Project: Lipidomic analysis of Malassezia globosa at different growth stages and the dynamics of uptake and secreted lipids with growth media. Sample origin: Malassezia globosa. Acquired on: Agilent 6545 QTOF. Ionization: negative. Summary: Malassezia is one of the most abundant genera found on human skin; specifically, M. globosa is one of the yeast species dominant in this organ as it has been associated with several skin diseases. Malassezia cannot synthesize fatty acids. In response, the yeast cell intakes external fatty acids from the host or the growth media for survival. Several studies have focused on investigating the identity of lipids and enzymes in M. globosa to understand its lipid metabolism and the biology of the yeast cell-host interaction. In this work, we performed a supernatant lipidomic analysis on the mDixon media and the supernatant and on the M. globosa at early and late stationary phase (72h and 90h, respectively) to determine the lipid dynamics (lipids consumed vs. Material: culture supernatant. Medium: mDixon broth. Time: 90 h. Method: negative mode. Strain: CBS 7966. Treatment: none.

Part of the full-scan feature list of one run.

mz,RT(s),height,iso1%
497.294,55,2.3e3,32
450.291,55,2.2e3,-
520.294,55,2.1e3,-
479.283,55,1.8e3,-
566.285,55,1.6e3,-
463.290,55,1.6e3,-
567.281,55,1.5e3,-
880.574,55,1.5e3,59
595.295,55,1.4e3,-
209.119,55,1.2e3,-
853.526,55,1.2e3,-
840.568,55,1.2e3,-
547.296,55,1.2e3,-
373.260,55,1.2e3,-
467.266,55,1.0e3,-
170.833,55,1.0e3,-
326.189,55,2.3e3,-
293.179,55,2.1e3,32
297.153,55,1.6e3,-
496.297,55,1.4e3,-
523.290,55,1.2e3,43
343.214,55,1.2e3,-
301.202,55,1.1e3,-
337.206,55,2.2e3,-
495.299,55,2.1e3,-
555.294,55,1.9e3,-
299.187,55,1.7e3,-
939.596,55,1.6e3,78
900.587,55,1.6e3,57
445.278,55,1.5e3,-
737.522,55,1.3e3,-
514.283,55,1.1e3,-
831.561,55,1.1e3,-
367.213,55,9.7e2,-
985.600,56,2.4e3,49
199.115,56,1.5e3,-
606.288,56,1.4e3,-
818.492,56,1.3e3,70
408.922,56,1.3e3,-
971.618,56,1.3e3,-
469.979,56,1.2e3,-
365.210,56,9.4e2,-
468.979,56,2.5e3,-
392.230,56,1.7e3,-
838.583,56,1.6e3,60
536.307,56,1.1e3,-
172.830,56,1.0e3,-
338.199,56,1.5e3,-
349.203,56,1.3e3,-
969.605,56,1.2e3,69
590.296,56,1.1e3,-
171.103,56,1.0e3,-
357.230,56,1.0e3,-
804.477,56,1.0e3,44
539.298,57,2.2e3,30
355.231,57,2.2e3,-
460.308,57,1.4e3,-
106.041,57,1.1e3,-
355.250,57,9.5e2,-
168.836,57,1.1e3,-
403.250,57,1.3e3,-
121.041,57,1.2e3,-
211.134,57,1.1e3,-
114.935,57,9.9e2,-
469.282,57,9.8e2,-
426.266,58,1.6e3,-
434.292,58,1.5e3,-
371.244,58,1.1e3,-
351.218,58,9.8e2,-
197.155,58,9.3e2,-
463.308,58,1.9e3,-
942.620,58,1.4e3,48
940.627,58,1.1e3,-
516.295,58,1.6e3,-
1390.900,58,1.4e3,68
257.177,58,1.0e3,-
433.261,59,1.6e3,-
479.266,59,1.5e3,-
566.317,59,1.5e3,-
547.280,59,1.3e3,-
484.285,59,2.5e3,45
935.578,59,2.1e3,61
1354.923,59,1.6e3,70
521.314,59,1.0e3,-
608.322,59,9.6e2,56
104.997,59,9.8e2,-
637.139,60,1.1e3,-
295.071,60,1.0e3,-
130.017,60,1.5e3,-
912.613,60,1.0e3,-
520.310,60,1.8e3,-
947.599,60,1.5e3,53
326.198,61,2.3e3,-
880.579,61,1.7e3,81
837.534,61,1.5e3,-
876.564,61,1.3e3,-
985.639,61,1.0e3,-
592.310,61,9.9e2,-
802.501,61,9.7e2,-
473.253,61,9.2e2,-
